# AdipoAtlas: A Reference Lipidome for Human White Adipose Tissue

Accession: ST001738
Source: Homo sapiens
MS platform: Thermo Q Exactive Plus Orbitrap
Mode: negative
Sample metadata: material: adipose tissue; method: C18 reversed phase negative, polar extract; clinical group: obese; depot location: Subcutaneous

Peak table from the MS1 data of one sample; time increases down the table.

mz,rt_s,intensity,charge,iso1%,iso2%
424.843,1656,4.5e4,-,-,-
598.823,1656,4.4e4,-,-,-
678.810,1656,4.2e4,-,-,-
808.732,1656,3.9e4,-,-,-
564.830,1657,6.6e5,1,11,-
542.799,1657,2.8e5,-,-,-
296.701,1657,2.1e5,-,-,-
340.691,1657,1.7e5,-,-,-
480.828,1657,1.5e5,-,-,-
144.894,1657,1.3e5,-,-,-
697.796,1657,7.0e4,-,-,-
568.822,1657,6.0e4,-,-,-
1028.647,1657,4.6e4,-,-,-
504.855,1657,4.0e4,-,-,-
177.952,1657,3.9e4,-,-,-
1096.633,1657,3.9e4,-,-,-
635.795,1657,3.8e4,-,-,-
666.781,1657,3.7e4,-,-,-
658.780,1657,3.5e4,-,-,-
314.863,1657,3.4e4,-,-,-
766.768,1657,3.3e4,-,-,-
172.873,1657,7.7e5,-,-,-
178.949,1657,5.7e5,1,5,-
102.902,1657,5.0e5,-,-,-
694.788,1657,2.1e5,-,-,-
672.757,1657,1.2e5,-,-,-
824.745,1657,1.0e5,-,-,-
742.742,1657,5.3e4,-,-,-
700.774,1657,4.3e4,-,-,-
324.882,1657,4.1e4,-,-,-
782.744,1657,3.8e4,-,-,-
212.882,1657,3.6e4,-,-,-
398.862,1657,3.6e4,-,-,-
746.700,1657,3.4e4,-,-,-
898.689,1658,8.2e4,-,-,-
870.702,1658,3.4e4,-,-,-
218.861,1658,5.4e5,-,-,-
412.841,1658,5.3e5,1,7,-
180.912,1658,2.4e5,-,-,-
174.961,1658,1.0e5,-,-,-
